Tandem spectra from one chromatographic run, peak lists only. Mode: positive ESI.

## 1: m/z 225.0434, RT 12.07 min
85.0749 9
105.0410 20
123.1515 38
127.0734 12
137.1100 16
141.0805 21
151.0975 16
169.0056 17
179.1798 30
189.1926 12
207.0968 100
208.0811 11
208.9824 52
210.8068 9

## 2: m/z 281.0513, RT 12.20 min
111.0819 5
123.1112 11
153.0898 6
161.0607 9
164.9750 5
193.0143 5
203.2550 5
205.1514 5
221.1961 7
225.1921 7
235.2173 6
245.1409 40
263.1718 100
264.1923 10

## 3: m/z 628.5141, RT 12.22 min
140.0670 5
474.5030 5
489.4093 25
490.4653 4
515.7453 8
516.4283 100
517.4106 19
611.3095 4

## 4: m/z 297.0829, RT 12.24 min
113.0106 12
127.0560 6
135.0705 12
140.1368 9
219.1999 12
223.2444 5
237.2108 6
239.1691 6
251.1855 10
255.2338 9
261.2524 11
279.2771 100
280.3159 11
281.1931 12

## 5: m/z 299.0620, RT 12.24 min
99.0918 5
135.0807 35
149.0593 12
149.0957 9
155.0681 25
177.0910 100
187.1110 7
197.1160 15
199.0735 15
215.1433 31
225.1465 17
239.1618 22
243.1367 9
271.2032 8

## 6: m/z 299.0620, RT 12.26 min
135.0806 35
155.1858 15
177.1343 76
197.2018 50
199.1236 69
215.1518 30
225.1208 28
239.1660 56
243.1440 29
264.1579 21
271.2999 25
281.2099 100
282.1752 16
283.0140 16

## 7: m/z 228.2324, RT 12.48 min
102.1150 17
109.1153 14
134.9207 8
148.8751 11
170.0806 23
171.0120 11
175.1878 16
177.1929 7
187.0395 9
192.0866 37
193.0453 25
201.1553 21
210.2017 100
211.1581 23

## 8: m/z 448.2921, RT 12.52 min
141.1425 10
289.2299 5
290.1982 11
363.3182 7
364.3083 27
388.4492 7
389.4332 7
390.3187 100
404.3654 4
407.0148 4
430.3018 17
431.2815 19
432.2773 6
439.9007 7

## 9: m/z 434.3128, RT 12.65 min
209.0681 15
315.1673 12
321.0028 50
322.0323 28
323.0171 90
323.9032 19
324.8984 12
361.3053 9
376.2961 100
377.1924 10
390.8982 15
416.2430 42
417.3760 77
425.2937 13

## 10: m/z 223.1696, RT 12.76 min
111.1102 8
121.1407 12
123.1590 10
138.9874 15
147.0789 9
149.0780 9
153.0259 14
163.1974 12
165.1211 14
167.1699 12
177.1420 9
205.1317 100
206.0596 12
207.0445 27

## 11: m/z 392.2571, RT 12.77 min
170.1424 2
207.1129 2
290.1835 6
306.1820 5
307.1852 16
308.1974 100
374.2442 50
392.2518 63

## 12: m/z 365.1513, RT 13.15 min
163.1375 14
243.1631 20
249.2059 15
275.2699 12
277.2906 12
305.2057 29
307.3602 39
319.3097 12
320.2210 11
321.2112 12
323.1470 13
329.3261 20
347.2878 100
348.1767 19

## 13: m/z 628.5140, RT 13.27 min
140.0366 4
341.1940 4
474.4904 7
489.3224 30
490.3821 4
515.4510 10
516.4123 100
517.4214 21
526.3091 6
527.3873 4
544.4655 4
610.3562 5
611.4588 19
612.4431 3

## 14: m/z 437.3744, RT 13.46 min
384.4005 8
385.3774 5
392.2011 100
402.3274 39
403.3936 2
419.3672 78
420.3383 65
421.3634 3

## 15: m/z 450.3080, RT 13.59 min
142.8333 4
314.2860 12
348.2446 10
365.0718 19
366.2398 5
376.0700 6
390.3433 8
391.2867 15
392.3073 100
406.8021 11
414.4196 4
415.2205 7
432.3759 38
433.1789 15

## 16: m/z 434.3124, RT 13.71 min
171.1359 38
185.2011 14
208.8880 18
263.2015 14
277.2588 19
322.9641 42
324.8964 24
349.6721 15
374.2156 20
376.3288 23
416.3799 100
417.3549 64
423.7453 30
425.8781 15

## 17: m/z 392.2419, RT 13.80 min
207.1132 6
224.1403 3
289.1783 3
290.1830 8
306.1819 9
307.1849 26
308.1970 100
374.2441 42

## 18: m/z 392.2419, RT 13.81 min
289.1667 3
290.1676 9
306.1956 3
307.1873 11
308.1897 39
309.1541 5
374.2834 100

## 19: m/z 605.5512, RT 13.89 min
148.9832 4
177.1317 3
247.2927 6
265.2079 30
266.1739 5
267.2483 7
363.3070 3
504.6685 2
521.2926 4
531.6597 7
561.4160 4
587.4910 9
588.2928 5
605.5440 100

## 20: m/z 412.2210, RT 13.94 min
257.0902 3
313.1527 19
328.1645 2
355.1510 100
356.1585 80
369.2155 4
412.2211 73

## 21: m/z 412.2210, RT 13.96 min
313.1457 8
355.1550 31
356.1549 100
357.1547 10
369.2311 11
370.2427 2
394.2056 3
395.2719 2

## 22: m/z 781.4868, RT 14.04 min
294.9821 22
390.3029 67
497.7746 28
575.6995 19
596.4960 32
652.4510 15
693.8623 31
697.2476 52
704.6954 16
722.6413 25
737.3752 27
750.6896 22
763.5869 60
764.6578 100

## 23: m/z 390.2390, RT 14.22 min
223.1032 4
306.2014 100
307.1598 19
362.2717 5

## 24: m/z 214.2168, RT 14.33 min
95.0043 10
99.1024 15
108.0569 8
113.0750 22
114.1099 15
128.8481 12
139.1282 7
155.1841 8
157.0962 12
158.0476 100
169.1731 10
172.1194 31
186.1878 9
197.1810 32

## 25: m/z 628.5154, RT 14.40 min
377.2582 4
474.4698 11
489.4495 7
515.6029 3
516.4564 100
517.4368 20
543.5675 2
610.4058 3
611.5546 7
613.5762 3

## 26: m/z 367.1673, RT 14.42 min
159.9359 13
224.1367 9
265.2389 7
293.3102 7
307.3450 19
309.1828 64
311.1761 10
321.3545 11
323.0349 12
324.9615 8
331.3457 9
340.2033 14
349.2576 100
350.3142 11

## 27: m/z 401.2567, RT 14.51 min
199.0095 10
200.0700 8
201.0332 8
299.1262 18
300.1561 47
301.1875 100
383.3617 5

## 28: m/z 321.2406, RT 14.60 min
149.1914 10
156.1473 5
175.0916 5
176.9882 5
205.1714 5
245.1013 6
261.2176 8
263.1712 7
265.1414 6
277.1570 6
285.2422 16
293.2436 8
303.2302 100
321.2384 91

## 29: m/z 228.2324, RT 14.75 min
88.0969 8
98.1272 7
126.0280 8
166.9982 12
168.0486 15
172.1036 13
175.1842 23
181.1477 10
183.0417 11
186.1762 11
192.2466 7
193.1359 38
210.1681 100
211.1747 27

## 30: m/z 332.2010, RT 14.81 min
110.9361 13
183.0933 24
189.1312 32
193.0745 17
198.1439 17
233.1796 25
272.3061 16
273.9096 14
274.9584 16
287.2440 16
297.1927 29
300.2475 17
314.1481 88
315.2304 100

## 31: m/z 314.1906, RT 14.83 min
149.0225 4
187.0927 4
192.1271 4
197.1693 3
219.0600 22
243.2119 3
253.2268 5
256.1449 5
258.9708 4
269.2493 8
272.1403 3
296.2904 65
297.1241 100
298.0812 6

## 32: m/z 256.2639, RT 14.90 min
142.1369 6
158.1854 5
183.1631 4
196.1350 20
197.8939 4
201.2205 8
211.2269 9
214.1768 5
215.1839 12
228.2179 5
229.1603 6
238.2252 41
239.2091 13
256.2648 100

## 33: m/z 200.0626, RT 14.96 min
199.0552 1
200.0625 100
200.1013 1
200.1175 1
200.1236 1
200.1400 1
200.1622 1
200.2016 45
200.2374 9

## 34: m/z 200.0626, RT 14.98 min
102.1070 11
109.0785 14
123.0767 4
124.1412 20
140.0796 24
141.0030 15
154.1257 6
165.1232 27
172.1929 32
173.1814 16
182.2148 92
183.1567 100
191.0432 5
198.0082 18

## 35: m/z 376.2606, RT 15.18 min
97.0199 6
234.1638 8
252.0600 8
264.2368 6
266.8353 6
293.1873 69
294.2501 8
302.2031 15
318.1617 8
319.2751 7
320.2897 16
341.1572 9
358.4043 100
359.3494 51

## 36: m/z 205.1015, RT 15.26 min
107.1296 5
109.0515 13
121.1158 13
123.0282 7
131.9372 7
134.9669 100
149.0877 39
163.0450 34
163.9684 5
177.0985 15
187.1693 33
200.1876 15
202.0440 14
203.0268 41

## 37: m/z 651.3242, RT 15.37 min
343.1498 16
419.2386 16
520.5029 70
523.4935 25
525.2366 20
537.1778 17
545.4476 26
566.3920 100
568.9868 17
588.4215 20
593.1637 60
632.7996 23
633.4623 62
634.3526 25

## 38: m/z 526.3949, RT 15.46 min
227.1462 18
385.2634 66
508.3671 11
509.3988 100

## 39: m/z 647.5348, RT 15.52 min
396.3086 4
508.4937 79
509.4205 6
526.5724 10
535.4957 100
536.4809 9
545.3969 7
546.5043 5
563.4001 35
564.4984 9
600.6360 14
601.6213 8
629.5780 22
630.5781 9

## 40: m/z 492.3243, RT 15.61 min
363.3433 4
364.3349 3
405.3756 10
407.0279 5
418.3208 14
420.0154 3
434.2237 6
435.3749 3
436.2524 11
461.7164 4
474.3236 74
475.3445 100
476.2123 6
484.0268 18

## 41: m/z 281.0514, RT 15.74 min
95.0622 5
109.1047 5
123.1154 11
137.1294 5
155.1060 5
161.0599 5
207.0913 5
223.2102 10
235.2278 10
239.2172 10
245.2494 34
246.2916 6
263.1933 100
264.2424 22

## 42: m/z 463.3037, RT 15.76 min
128.9538 32
137.9519 12
146.8311 11
166.0912 13
169.9594 13
198.8822 14
303.1803 41
331.9569 11
374.2718 11
375.2525 23
397.2925 11
401.1002 12
405.2475 14
463.3051 100

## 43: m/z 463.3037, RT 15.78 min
265.2231 4
277.2924 4
317.1568 5
323.3398 4
375.3736 11
378.1657 6
379.1342 4
401.3966 7
403.2676 15
405.2310 100
431.3838 3
445.3370 54
446.2590 43
455.0627 38

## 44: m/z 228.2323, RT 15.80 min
114.0806 12
115.0300 6
149.1864 6
166.1771 10
168.1262 20
170.1540 13
182.2303 7
186.0408 7
187.0526 17
193.2461 23
201.1545 9
210.1548 64
211.1830 100
212.0564 10

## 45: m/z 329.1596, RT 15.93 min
174.9537 10
187.0995 26
207.0545 13
209.0869 14
213.0134 33
217.0544 19
250.9455 51
252.9123 95
268.2391 53
269.1273 63
271.1017 11
272.9839 100
283.1893 12
311.2477 45

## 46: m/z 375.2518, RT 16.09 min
128.9538 2
207.1371 13
234.1242 5
259.1444 4
274.1678 3
291.1948 100
302.1866 3
318.1818 8
332.2339 5
375.2519 24

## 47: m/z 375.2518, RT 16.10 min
217.1136 5
259.1382 36
260.1455 5
274.1805 83
275.2586 6
291.2195 100
292.2823 20
293.2741 7
317.2623 19
318.2753 21
319.3622 5
331.3476 8
357.3295 13
358.2005 6

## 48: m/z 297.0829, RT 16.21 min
91.0774 3
141.0492 6
167.1321 4
181.1003 17
193.2396 10
205.1023 11
219.1057 100
237.2232 2
261.3004 3
279.2578 56
280.1666 3
281.0581 35

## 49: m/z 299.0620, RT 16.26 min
135.0482 12
155.0960 10
199.0841 9
211.1447 7
221.1975 14
239.1625 8
246.2215 7
253.1933 15
257.1772 10
263.2797 13
270.3184 7
281.1873 100
282.2328 33
283.0044 62

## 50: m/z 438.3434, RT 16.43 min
227.0971 4
353.1435 2
380.1537 2
383.2893 3
392.2191 2
393.3743 14
403.4714 3
420.4223 21
421.3298 100

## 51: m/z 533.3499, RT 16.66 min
195.0776 19
383.2881 23
409.2790 17
439.2588 14
447.3884 17
473.3839 34
474.4497 16
475.2895 14
476.3565 16
477.2935 19
489.3304 28
515.3344 100
516.3434 39
525.1747 78

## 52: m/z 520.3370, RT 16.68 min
183.9980 40
419.2828 4
475.3010 23
502.3846 100
503.4451 9
511.8815 3

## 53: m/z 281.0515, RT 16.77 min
122.9981 6
149.1774 5
179.1475 5
205.2185 6
207.1317 6
221.2026 9
223.1824 8
235.1662 6
245.2161 24
246.2772 6
253.2990 6
263.2167 100
264.2077 13
281.0529 85

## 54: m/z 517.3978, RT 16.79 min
363.2745 12
364.2812 3
388.2816 8
431.3372 96
444.3437 3
461.3355 7
487.3995 10
517.3978 100

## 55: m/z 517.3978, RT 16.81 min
362.3877 7
363.4080 6
364.3306 24
388.2832 2
390.3541 5
430.3836 3
431.3740 100
432.2315 3
444.5375 4
461.3919 21
487.4289 43
499.5065 6

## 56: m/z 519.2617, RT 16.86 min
363.3752 10
389.3361 14
391.3450 15
403.7024 10
432.2942 15
433.4083 23
443.3314 10
459.2873 27
474.7015 16
475.4874 10
488.1188 10
489.4090 22
501.3302 100
502.4410 18

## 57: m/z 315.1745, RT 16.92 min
116.9763 100
120.9935 3
193.0880 15
195.0585 6
297.1939 10

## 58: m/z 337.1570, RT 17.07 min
135.0471 7
149.1210 8
177.0793 14
195.1184 9
211.0168 8
215.1339 9
249.2230 19
263.3177 10
277.3235 17
279.2391 16
293.2722 10
295.1503 10
309.3032 14
319.2508 100

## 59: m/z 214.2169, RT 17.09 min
71.0335 23
88.0671 20
102.0274 26
112.0982 30
114.1163 49
138.0897 17
156.0950 27
156.9833 72
157.9983 97
171.1248 19
172.0828 19
179.1690 51
196.1755 52
197.2235 100

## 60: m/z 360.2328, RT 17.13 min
149.1056 18
212.2040 20
263.1378 21
275.9496 20
279.0927 15
300.3364 29
302.3486 39
304.2379 15
315.1960 22
325.2336 49
332.3888 24
335.0735 19
342.3235 100
343.2553 85

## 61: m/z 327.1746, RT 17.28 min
105.0013 7
205.2078 17
207.0883 68
225.2344 13
249.2181 8
251.0268 100
253.2638 9
267.1514 25
284.3147 8
291.2466 6
295.2494 7
299.3347 10
309.2411 68
310.3539 16

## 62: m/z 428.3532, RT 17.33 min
269.2679 14
270.2902 24
287.3002 6
309.2890 7
316.2571 6
318.9730 100
341.1266 48
343.1187 14
344.1345 6
369.1801 13
371.0131 15
402.1459 8
410.3751 21
411.2881 32

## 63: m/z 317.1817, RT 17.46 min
116.9897 82
117.9911 100
119.0831 35
149.1126 18
193.1288 15
194.1177 11
195.1554 12
255.1907 8
261.2762 8
271.2599 21
275.2073 8
285.2713 12
299.2548 55
300.3015 16

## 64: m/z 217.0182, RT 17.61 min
111.0686 11
114.0031 9
115.0134 10
129.0318 7
135.0514 11
143.0815 4
148.9998 7
155.0545 79
157.0445 47
158.0214 21
159.1567 6
173.0106 76
189.1513 13
199.1021 100

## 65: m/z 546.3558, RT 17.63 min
184.0357 100
208.0265 4
380.3297 3
388.4303 3
399.3868 3
441.3463 8
459.3950 5
461.0286 8
485.4331 8
501.4450 4
503.2318 5
514.3162 3
528.3990 77
529.4073 92

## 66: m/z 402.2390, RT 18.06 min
237.2037 13
280.2485 14
283.2493 38
318.2992 54
321.0621 15
325.2332 12
339.3333 39
342.3007 15
347.2953 26
357.2576 23
375.7662 13
383.4271 13
385.3512 100
394.3958 13

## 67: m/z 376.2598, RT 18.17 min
165.0954 10
209.2272 12
244.2504 12
292.0528 22
293.1328 23
302.3092 10
317.2884 13
319.2483 13
331.2265 13
334.0559 10
335.2961 13
340.8201 16
358.3837 100
359.2249 53

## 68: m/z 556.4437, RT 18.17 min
117.0904 8
128.9524 12
133.0860 100
143.9430 6
177.1123 30
199.0892 6
221.1420 6
228.0764 6
367.9636 6
414.8585 6
415.2844 43
510.8654 6

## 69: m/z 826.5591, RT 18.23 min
208.0639 2
221.9511 12
468.2499 5
605.6549 5
619.5674 2
627.5861 100
641.7020 3
725.5737 33
728.6099 5
739.6796 3
741.3292 3
767.7835 2
808.6771 7
817.1642 2

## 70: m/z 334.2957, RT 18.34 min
113.0597 24
128.9540 100
150.8301 23
174.9051 21
178.0977 30
241.2718 47
242.2741 48
270.3286 29
288.2442 29
309.9012 21
330.3222 23

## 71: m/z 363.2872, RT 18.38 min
123.1592 8
133.0691 11
177.1326 9
189.2243 9
195.1658 26
241.2047 11
257.2753 10
277.2596 7
305.3141 22
307.2030 100
319.1571 7
331.2309 7
345.2758 63
346.2832 12

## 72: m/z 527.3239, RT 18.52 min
98.9461 7
128.9548 10
135.0798 10
164.9234 9
191.1432 100
236.8366 6
251.2424 6
260.0854 6
267.9926 7
277.2807 7
330.3715 6
342.3146 12
458.1404 7
484.2545 7

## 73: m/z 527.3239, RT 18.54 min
191.1523 18
327.3004 7
342.4153 8
397.9319 13
411.3747 7
442.1011 7
454.3439 20
464.4508 5
467.4352 5
468.4189 7
469.2335 9
484.1410 12
509.3265 100
510.3776 76

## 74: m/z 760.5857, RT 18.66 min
183.9627 100
284.3122 4
430.2643 4
431.1686 7
503.2008 4
606.6774 21
615.4575 4
626.6186 3
648.5364 15
714.5782 4
716.5065 5
717.5110 3
729.7972 3
743.5775 11

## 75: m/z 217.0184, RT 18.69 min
121.0271 7
128.9829 14
133.0234 6
147.0835 10
155.1124 58
155.9887 7
157.1263 46
157.9646 9
161.1272 7
173.0511 100
175.1382 15
189.2249 28
199.0608 88
200.0101 9

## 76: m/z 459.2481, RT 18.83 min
146.8593 86
169.1649 15
269.1976 21
306.1913 12
313.3265 62
314.2901 13
335.2845 15
339.3220 20
374.0679 34
403.1971 100
415.2127 31
417.2351 12
441.3123 64
442.3156 52

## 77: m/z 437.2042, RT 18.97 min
177.0638 7
325.0414 19
335.2952 8
349.2591 9
361.3089 10
363.3895 12
377.3806 25
378.2853 8
379.3019 11
392.4217 20
393.3880 9
401.4311 24
419.4564 100
420.3062 11

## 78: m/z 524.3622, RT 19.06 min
184.0736 100
185.0772 27
186.0780 19
506.3517 3
524.3636 4

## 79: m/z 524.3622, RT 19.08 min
184.0088 91
184.9899 28
186.0233 23
479.4978 2
504.5015 3
506.3986 100
507.4899 4

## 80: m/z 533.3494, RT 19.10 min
335.2650 12
392.4842 28
399.2352 16
403.4826 18
459.1878 32
474.6910 18
475.4451 28
477.3684 18
488.2343 14
490.3017 22
497.5203 25
515.4705 100
516.4678 27
525.1396 72

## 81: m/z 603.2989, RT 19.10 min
104.1069 57
146.9825 4
226.2657 3
320.3438 3
340.2278 3
357.8557 3
459.2491 100
486.2694 6
518.3221 87
521.2718 4
545.3420 8
551.5305 3
593.6346 2

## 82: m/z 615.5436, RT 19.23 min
140.1436 20
141.1469 1
348.2866 1
364.2822 2
390.2990 1
460.4127 5
461.4130 3
475.4017 2
476.4072 12
486.4246 1
501.4172 1
502.4208 6
503.4180 12
615.5424 100

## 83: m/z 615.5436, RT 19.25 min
140.1385 3
364.3244 2
416.3561 2
460.5038 4
475.3902 3
476.5625 30
477.5348 8
502.5196 11
503.4446 100
504.4410 18
597.6952 2
598.5873 5

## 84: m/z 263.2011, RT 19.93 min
97.0789 7
123.0891 24
134.9978 27
149.0528 34
151.0880 11
161.1497 18
163.1204 16
165.0385 17
175.0748 42
179.1628 20
189.0951 22
203.1240 7
245.2066 100
246.2854 11

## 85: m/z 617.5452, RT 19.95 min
140.0691 5
366.3273 5
462.5085 13
463.3531 5
476.4908 7
477.4605 17
478.4365 33
503.5608 25
504.4142 79
505.4248 100
506.4754 10
599.5471 11
600.5597 15
603.0032 9

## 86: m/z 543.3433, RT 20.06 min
283.2903 10
284.2813 9
403.7031 6
430.4582 9
432.2189 6
458.1770 15
459.0775 13
483.1674 5
485.3655 100
507.3996 5
508.4017 7
525.3605 33
526.3096 16
535.1592 81

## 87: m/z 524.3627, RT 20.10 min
168.0390 2
184.0251 13
184.9760 5
186.0191 4
463.2315 44
464.3392 11
504.4845 3
506.4078 100
507.4890 12
515.9760 3

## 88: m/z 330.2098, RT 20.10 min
98.9837 11
128.9532 16
241.0858 7
270.2441 18
302.8765 6
312.3266 23
330.2136 100

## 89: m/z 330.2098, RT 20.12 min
85.1116 17
99.0208 12
141.1535 18
189.8723 13
191.1537 9
203.1864 10
252.8809 30
253.9980 12
270.1768 65
271.1379 10
274.2677 12
285.3123 16
312.3071 100
313.3410 45

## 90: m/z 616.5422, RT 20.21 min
140.1660 4
141.1127 3
460.4996 2
461.5406 9
462.5628 8
475.4980 6
477.5528 26
502.4453 15
503.4833 77
504.4604 100
505.4987 10
598.6542 3
599.5325 11
601.5734 5

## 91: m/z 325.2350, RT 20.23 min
109.1482 6
123.0275 12
137.1069 9
165.1574 7
205.1825 7
267.1909 9
281.2800 9
283.2515 16
284.2512 18
289.2650 14
297.3338 6
298.3276 100
307.2811 63
308.3635 6

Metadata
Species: Homo sapiens
MS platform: LTQ Orbitrap Velos
Method: lipidomics, positive mode
Time: 0 hours
Treatment: MERS-CoV delta16 mutant infection
Material: Calu-3 2B4 cells
Dataset: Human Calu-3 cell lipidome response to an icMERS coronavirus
